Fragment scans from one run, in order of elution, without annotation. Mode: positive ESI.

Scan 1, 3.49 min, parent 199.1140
> 94.061=8
> 95.050=8
> 96.039=8
> 97.074=32
> 98.058=14
> 100.071=6
> 102.946=7
> 103.052=32
> 105.008=5
> 105.080=8
> 107.051=12
> 108.073=34
> 109.071=26
> 113.067=6
> 115.053=27
> 115.972=5
> 117.061=12
> 122.086=7
> 124.073=5
> 125.068=80
> 127.122=17
> 128.054=6
> 129.100=6
> 130.063=100
> 133.076=25
> 135.088=19
> 137.068=9
> 142.063=13
> 153.100=51
> 154.102=10
> 157.100=8
> 157.154=7
> 158.088=10
> 159.090=6
> 179.111=5
> 197.098=7

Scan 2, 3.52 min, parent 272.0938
> 87.061=13
> 97.068=11
> 103.052=10
> 107.080=9
> 109.075=45
> 111.107=8
> 112.050=10
> 114.878=4
> 115.076=3
> 119.093=9
> 120.988=6
> 121.046=11
> 123.089=23
> 129.089=9
> 130.063=100
> 131.067=6
> 146.083=6
> 154.106=10
> 155.080=12
> 158.068=17
> 159.063=10
> 169.088=8
> 182.062=10
> 253.072=15
> 254.213=5
> 255.103=10
> 256.095=8
> 270.133=13
> 272.093=74

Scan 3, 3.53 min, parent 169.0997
> 95.056=18
> 96.074=100
> 98.058=81
> 116.948=10
> 124.078=16
> 127.115=5
> 130.030=4
> 131.072=18
> 139.001=7
> 143.082=19
> 150.050=12
> 169.100=24

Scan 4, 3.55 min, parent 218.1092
> 86.877=5
> 92.056=5
> 96.044=16
> 98.065=9
> 100.074=88
> 101.063=22
> 102.045=16
> 103.054=57
> 104.056=10
> 105.046=9
> 106.041=86
> 107.044=31
> 108.044=17
> 110.060=6
> 111.037=14
> 113.042=10
> 113.998=11
> 115.065=11
> 118.056=8
> 119.035=71
> 120.039=21
> 121.044=11
> 122.051=8
> 123.058=9
> 124.052=8
> 127.096=6
> 128.061=12
> 130.062=100
> 131.063=12
> 133.046=48
> 135.094=13
> 146.063=10
> 157.098=11
> 158.069=16
> 159.057=8
> 160.058=47

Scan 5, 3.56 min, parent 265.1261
> 98.056=18
> 100.065=16
> 101.071=20
> 107.050=100
> 108.076=18
> 108.982=7
> 110.065=18
> 113.059=35
> 114.031=4
> 122.072=13
> 123.063=18
> 137.036=19
> 139.092=12
> 141.966=8
> 145.121=22
> 152.033=12
> 164.102=18
> 174.910=10
> 178.034=7
> 263.090=45

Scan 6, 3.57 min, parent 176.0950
> 100.081=73
> 103.053=100
> 104.043=68
> 115.082=43
> 116.040=39
> 116.135=13
> 116.972=47
> 119.055=35
> 130.064=65
> 131.074=9
> 133.069=28

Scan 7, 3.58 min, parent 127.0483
> 45.927=21
> 51.847=14
> 110.023=100

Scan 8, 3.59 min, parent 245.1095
> 97.070=3
> 98.057=11
> 110.037=5
> 114.051=4
> 125.069=100
> 126.075=10
> 127.051=11
> 130.063=4
> 153.093=4
> 181.098=28
> 182.099=5

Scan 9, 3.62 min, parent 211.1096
> 97.031=14
> 98.056=100
> 99.069=7
> 100.056=3
> 103.044=5
> 105.034=4
> 108.077=12
> 109.059=7
> 110.080=11
> 112.067=6
> 113.071=14
> 114.058=41
> 115.052=43
> 116.050=10
> 117.061=8
> 119.062=7
> 123.091=8
> 124.078=25
> 138.127=25
> 152.008=6
> 154.070=8
> 155.067=7

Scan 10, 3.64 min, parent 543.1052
> 121.064=6
> 136.082=5
> 150.089=6
> 232.158=5
> 253.024=6
> 267.074=18
> 276.035=7
> 282.113=8
> 284.993=5
> 286.012=6
> 296.089=23
> 297.116=21
> 298.159=8
> 299.022=13
> 299.111=24
> 300.135=19
> 301.174=78
> 302.104=41
> 304.079=6
> 317.023=57
> 321.040=6
> 329.973=6
> 340.037=16
> 409.106=8
> 425.065=13
> 427.065=7
> 437.149=6
> 442.053=10
> 443.063=7
> 444.048=6
> 479.104=13
> 480.091=11
> 481.101=8
> 505.073=6
> 522.111=5
> 543.104=100

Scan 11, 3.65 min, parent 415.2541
> 93.063=5
> 108.077=4
> 110.055=5
> 125.062=12
> 126.067=7
> 127.052=5
> 135.058=6
> 152.098=8
> 154.079=12
> 155.100=5
> 171.117=4
> 214.916=3
> 245.090=5
> 256.256=3
> 264.122=4
> 267.080=14
> 283.069=6
> 297.049=13
> 299.023=3
> 301.128=6
> 310.994=6
> 320.176=7
> 322.797=4
> 327.035=12
> 334.066=3
> 338.104=5
> 340.149=4
> 352.208=6
> 354.152=5
> 375.048=6
> 383.078=6
> 397.125=4
> 397.278=5
> 408.132=6
> 413.242=8
> 415.249=100

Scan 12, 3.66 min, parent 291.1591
> 91.069=8
> 94.054=31
> 96.041=38
> 97.954=13
> 101.046=17
> 104.053=26
> 106.123=7
> 107.041=24
> 108.045=45
> 125.066=51
> 126.059=37
> 133.082=24
> 134.924=6
> 145.032=30
> 146.088=37
> 154.082=50
> 155.094=42
> 181.130=36
> 189.087=32
> 261.095=46
> 263.168=37
> 267.070=31
> 272.832=5
> 273.151=100
> 274.022=30
> 274.136=41
> 289.122=93

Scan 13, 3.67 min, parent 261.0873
> 96.005=13
> 99.057=10
> 102.045=10
> 104.045=7
> 107.043=41
> 111.041=10
> 112.042=5
> 115.072=21
> 120.044=10
> 123.063=5
> 124.041=10
> 124.994=3
> 125.068=100
> 126.071=14
> 127.135=3
> 130.064=11
> 136.067=5
> 136.175=4
> 139.144=10
> 144.069=10
> 155.062=10
> 157.105=16
> 158.053=12
> 181.093=9
> 188.084=10
> 232.104=11
> 261.088=14

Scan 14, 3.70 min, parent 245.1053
> 97.072=4
> 98.056=11
> 125.069=100
> 126.073=7
> 127.050=10
> 130.067=4
> 181.100=41
> 182.100=4

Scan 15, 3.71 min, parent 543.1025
> 96.038=4
> 109.064=4
> 112.036=4
> 252.032=5
> 253.112=4
> 267.080=5
> 296.113=10
> 297.118=14
> 298.132=11
> 299.015=13
> 299.117=6
> 300.115=13
> 301.151=22
> 301.992=4
> 302.118=17
> 303.136=6
> 315.050=7
> 317.022=42
> 318.023=6
> 319.033=8
> 334.024=5
> 340.034=6
> 378.015=4
> 425.057=4
> 426.042=7
> 427.065=6
> 442.049=4
> 443.062=4
> 453.107=4
> 479.103=19
> 481.109=3
> 482.076=4
> 496.103=5
> 516.830=4
> 541.097=6
> 543.099=100

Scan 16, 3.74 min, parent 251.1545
> 93.038=8
> 94.057=4
> 96.054=13
> 101.079=3
> 102.086=31
> 103.082=5
> 106.059=3
> 107.055=16
> 108.070=4
> 109.073=7
> 110.069=39
> 111.073=3
> 112.086=3
> 114.097=4
> 119.030=3
> 122.071=94
> 123.077=100
> 124.085=55
> 125.078=6
> 127.060=3
> 128.971=4
> 136.057=7
> 137.079=6
> 138.091=5
> 149.095=4
> 160.088=4
> 164.066=4
> 205.164=4
> 218.101=3
> 223.153=14
> 224.159=3

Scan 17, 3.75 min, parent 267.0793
> 85.034=19
> 86.036=18
> 92.061=22
> 97.001=11
> 100.069=46
> 103.048=17
> 107.045=100
> 108.054=38
> 112.054=17
> 113.081=24
> 118.070=16
> 121.063=19
> 136.066=30
> 148.056=20
> 198.240=10
> 233.922=18
> 253.075=5
> 260.090=17
> 265.166=22
> 267.077=43

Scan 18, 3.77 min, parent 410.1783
> 94.058=15
> 95.048=15
> 98.052=15
> 106.061=16
> 110.026=34
> 115.049=14
> 118.072=10
> 120.070=23
> 122.083=16
> 125.066=69
> 127.046=100
> 131.072=9
> 132.946=9
> 134.966=15
> 144.975=9
> 149.061=15
> 164.110=15
> 165.089=14
> 191.114=10
> 253.014=10
> 267.074=9
> 278.079=13
> 302.110=11
> 315.039=14
> 317.099=7
> 331.125=8
> 332.125=13
> 345.156=11
> 358.135=11
> 364.103=12
> 366.064=8
> 375.183=11
> 390.112=10
> 392.256=13
> 394.098=11
> 408.205=93

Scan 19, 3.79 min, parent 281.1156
> 92.923=13
> 95.858=27
> 99.950=42
> 100.071=52
> 105.065=62
> 107.053=52
> 109.073=37
> 110.030=40
> 114.981=12
> 115.046=54
> 120.052=77
> 121.035=60
> 122.075=45
> 123.075=77
> 124.074=81
> 125.072=45
> 131.060=53
> 149.023=73
> 158.052=25
> 161.088=47
> 178.026=13
> 195.101=100
> 253.031=14
> 261.912=32
> 262.140=58
> 263.085=31
> 264.097=42
> 265.174=32
> 265.291=14
> 277.054=36
> 279.087=81

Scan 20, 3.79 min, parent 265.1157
> 91.046=10
> 96.078=12
> 98.053=5
> 101.065=5
> 103.051=5
> 104.051=12
> 106.038=8
> 107.053=100
> 108.041=8
> 110.090=4
> 111.055=6
> 111.985=4
> 113.067=17
> 114.064=10
> 114.958=5
> 115.041=5
> 116.044=4
> 118.058=10
> 119.051=4
> 122.028=5
> 130.076=7
> 159.101=6
> 183.124=7
> 194.054=5

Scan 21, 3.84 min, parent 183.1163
> 81.038=10
> 97.032=30
> 97.959=33
> 100.071=100
> 110.011=31
> 110.047=31
> 111.050=29
> 115.978=28
> 124.040=16
> 126.064=23
> 127.090=24

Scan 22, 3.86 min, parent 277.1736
> 93.040=24
> 94.024=65
> 97.056=27
> 98.061=23
> 100.064=22
> 103.053=22
> 107.060=35
> 108.057=23
> 110.056=41
> 111.043=35
> 112.067=23
> 121.029=75
> 123.070=27
> 123.991=21
> 124.080=33
> 125.076=24
> 126.097=37
> 133.086=16
> 135.042=21
> 136.053=16
> 146.051=21
> 149.034=41
> 154.082=57
> 158.107=6
> 186.125=21
> 201.082=5
> 258.975=7
> 260.022=21
> 260.158=100
> 261.091=78
> 261.187=21
> 262.087=20
> 267.111=5
> 274.331=14
> 274.953=9
> 275.198=26

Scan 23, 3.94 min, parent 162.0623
> 93.043=15
> 94.037=16
> 103.037=9
> 105.069=21
> 115.050=9
> 117.056=14
> 119.936=4
> 120.054=100
> 144.073=7

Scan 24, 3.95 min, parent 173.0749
> 91.036=6
> 98.960=3
> 101.978=4
> 102.044=100
> 103.054=62
> 117.052=13
> 128.047=12
> 129.056=17
> 130.066=61
> 131.064=14
> 133.078=4
> 145.067=11
> 146.069=5
> 157.066=4
> 173.076=19

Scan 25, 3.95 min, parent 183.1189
> 93.043=69
> 95.011=19
> 97.959=15
> 99.029=27
> 100.071=36
> 101.027=41
> 107.055=100
> 108.036=30
> 110.070=34
> 112.017=43
> 113.962=35
> 119.067=45
> 125.061=53
> 131.970=22
> 138.074=15
> 145.938=12
> 155.115=27
> 165.016=28

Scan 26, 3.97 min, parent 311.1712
> 98.060=15
> 100.076=8
> 101.014=8
> 101.062=7
> 105.064=13
> 107.047=23
> 108.066=11
> 110.038=6
> 113.052=7
> 115.073=9
> 119.039=32
> 122.065=10
> 123.100=9
> 127.044=7
> 130.062=39
> 136.058=45
> 146.059=7
> 158.066=10
> 168.089=10
> 178.056=11
> 248.131=9
> 263.131=7
> 265.108=11
> 266.065=11
> 268.049=11
> 269.015=20
> 279.144=9
> 283.130=11
> 287.017=9
> 292.086=8
> 293.165=100
> 294.159=26
> 295.108=18
> 296.119=9
> 303.059=9
> 309.054=20

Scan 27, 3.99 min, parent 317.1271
> 95.054=7
> 98.038=6
> 105.037=7
> 111.061=7
> 112.055=6
> 115.053=15
> 118.092=7
> 121.037=7
> 123.084=10
> 125.072=6
> 126.055=6
> 128.041=4
> 130.066=100
> 131.071=19
> 132.074=11
> 145.079=7
> 151.081=5
> 158.062=12
> 159.104=6
> 257.128=6
> 261.138=6
> 268.146=5
> 273.034=6
> 273.116=4
> 281.098=8
> 281.250=6
> 289.135=6
> 290.175=5
> 294.103=5
> 298.146=5
> 299.104=10
> 300.126=12
> 302.150=8
> 307.067=4
> 315.207=4

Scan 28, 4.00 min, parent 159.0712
> 100.076=20
> 101.018=5
> 102.044=33
> 103.049=71
> 114.006=10
> 114.097=8
> 117.880=4
> 129.055=16
> 130.065=100
> 131.111=12
> 131.850=5
> 142.056=5
> 143.088=14

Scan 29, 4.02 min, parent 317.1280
> 93.041=6
> 100.073=5
> 103.036=6
> 104.042=4
> 107.042=5
> 109.088=7
> 111.043=5
> 115.051=20
> 116.978=3
> 117.055=10
> 129.057=4
> 130.065=100
> 131.071=13
> 132.081=4
> 134.054=4
> 137.106=7
> 143.054=11
> 158.058=25
> 159.070=5
> 160.075=11
> 160.141=4
> 161.073=4
> 190.100=6
> 255.096=11
> 258.077=4
> 270.138=4
> 283.119=3
> 287.191=6
> 288.146=4
> 290.092=5
> 297.127=3
> 301.140=4
> 315.127=8

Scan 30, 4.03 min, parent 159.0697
> 93.044=9
> 100.071=40
> 101.074=5
> 102.042=26
> 103.054=94
> 104.052=12
> 108.039=3
> 113.075=5
> 115.078=4
> 116.056=5
> 120.045=6
> 128.049=9
> 129.032=3
> 129.114=5
> 130.064=100
> 131.065=13
> 132.083=5

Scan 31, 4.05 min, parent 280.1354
> 93.028=10
> 98.017=19
> 98.059=21
> 98.123=12
> 100.079=30
> 103.053=22
> 105.050=14
> 109.087=18
> 111.040=39
> 119.031=15
> 120.093=16
> 121.029=100
> 122.065=23
> 123.087=23
> 124.999=20
> 125.067=15
> 130.065=7
> 130.130=5
> 134.061=18
> 136.061=23
> 137.077=17
> 146.058=18
> 149.024=79
> 150.076=11
> 153.096=17
> 155.094=9
> 252.149=19
> 255.081=18
> 261.082=62
> 263.141=38
> 263.901=5
> 264.117=18
> 264.243=7
> 267.181=4
> 278.162=17

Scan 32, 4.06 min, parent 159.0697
> 100.071=5
> 102.043=23
> 103.051=35
> 104.052=6
> 115.069=3
> 120.052=3
> 128.065=3
> 129.059=9
> 130.064=100
> 131.066=16

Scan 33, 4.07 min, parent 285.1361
> 62.070=3
> 96.043=16
> 96.087=11
> 96.858=7
> 97.095=14
> 100.951=3
> 103.076=15
> 105.065=12
> 108.055=10
> 109.066=24
> 110.074=50
> 111.053=10
> 113.022=13
> 114.059=17
> 117.052=8
> 118.052=12
> 119.060=17
> 123.089=12
> 124.029=14
> 128.051=30
> 130.062=14
> 131.068=11
> 136.061=11
> 152.107=11
> 157.133=14
> 158.054=16
> 257.081=12
> 265.118=8
> 267.140=26
> 268.113=8
> 269.116=10
> 270.317=7
> 278.834=5
> 285.134=100

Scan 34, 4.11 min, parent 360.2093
> 82.058=6
> 96.073=6
> 100.060=5
> 107.043=6
> 110.060=12
> 118.063=6
> 125.068=7
> 126.099=9
> 132.076=7
> 138.092=4
> 145.107=6
> 154.092=8
> 160.917=4
> 264.082=5
> 271.126=5
> 273.063=4
> 277.132=4
> 282.008=3
> 297.134=4
> 298.080=4
> 299.977=3
> 309.063=5
> 310.101=5
> 319.038=3
> 322.132=3
> 323.146=8
> 325.152=4
> 328.183=6
> 332.046=5
> 340.125=6
> 341.162=4
> 342.216=10
> 343.193=9
> 344.064=6
> 358.219=3
> 360.211=100

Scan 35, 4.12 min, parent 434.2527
> 94.051=53
> 95.056=49
> 98.058=33
> 108.041=62
> 110.058=65
> 118.082=77
> 124.075=33
> 136.059=74
> 141.050=53
> 154.094=43
> 220.092=51
> 263.150=88
> 264.159=44
> 266.107=51
> 273.020=58
> 282.126=74
> 301.091=44
> 302.079=37
> 307.034=74
> 318.155=48
> 319.033=44
> 319.188=72
> 325.054=35
> 336.977=33
> 342.048=48
> 347.138=32
> 358.089=53
> 370.107=46
> 383.091=46
> 387.994=59
> 388.138=43
> 415.225=48
> 418.168=100
> 419.215=33
> 431.252=39
> 432.181=36

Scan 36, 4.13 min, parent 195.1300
> 93.030=31
> 94.058=38
> 97.048=31
> 107.041=100
> 119.056=24
> 121.069=59
> 130.087=19
> 132.080=29
> 135.974=13
> 136.062=48
> 138.084=24
> 151.085=57
> 152.070=31
> 153.045=28
> 161.098=26
> 177.097=41

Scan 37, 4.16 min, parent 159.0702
> 102.043=20
> 103.050=49
> 104.052=5
> 128.044=5
> 129.054=6
> 130.064=100
> 131.066=12

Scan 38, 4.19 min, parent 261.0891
> 96.055=22
> 98.053=27
> 99.086=17
> 103.048=28
> 104.047=21
> 105.072=26
> 106.894=10
> 108.035=30
> 110.033=12
> 114.051=23
> 118.053=21
> 120.054=30
> 121.060=23
> 121.105=17
> 124.048=25
> 125.069=91
> 130.060=100
> 133.070=36
> 136.866=5
> 137.179=10
> 144.077=17
> 157.093=18
> 159.097=12
> 181.090=20
> 230.121=19
> 258.085=18
> 259.115=20

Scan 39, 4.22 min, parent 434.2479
> 110.051=2
> 111.060=2
> 114.049=4
> 126.103=4
> 130.061=2
> 132.075=2
> 154.084=6
> 156.073=3
> 162.050=3
> 168.073=2
> 246.124=3
> 252.119=3
> 263.155=14
> 263.272=3
> 264.165=10
> 265.165=4
> 266.118=3
> 273.130=3
> 277.037=3
> 277.124=3
> 279.080=5
> 282.109=3
> 324.012=2
> 328.138=3
> 342.203=3
> 355.145=3
> 356.117=3
> 362.093=3
> 373.137=3
> 387.068=3
> 390.162=2
> 417.231=5
> 418.248=3
> 419.177=3
> 432.141=2
> 434.246=100

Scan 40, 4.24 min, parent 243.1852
> 93.037=7
> 95.082=6
> 97.050=5
> 98.049=11
> 100.069=33
> 101.053=4
> 102.019=4
> 102.091=100
> 103.095=12
> 105.067=7
> 106.061=12
> 108.069=3
> 111.051=12
> 116.072=5
> 118.030=5
> 122.059=7
> 123.118=24
> 125.099=4
> 127.053=9
> 128.077=7
> 130.063=9
> 131.082=6
> 153.098=5
> 154.061=6
> 156.121=5
> 162.075=7
> 167.072=4
> 236.113=3

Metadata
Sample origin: Bacteria (unidentified marine isolate)
Acquired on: micrOTOF-Q II
Preparation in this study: Cultures in A1 liquid medium extracted with ethyl acetate; reverse phase C18 LC-MS on micrOTOF-Q II, electrospray positive mode.
Insecticidal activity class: C
Material: bacterial culture extract
Extract: ethyl acetate
Medium: A1 liquid medium
Method: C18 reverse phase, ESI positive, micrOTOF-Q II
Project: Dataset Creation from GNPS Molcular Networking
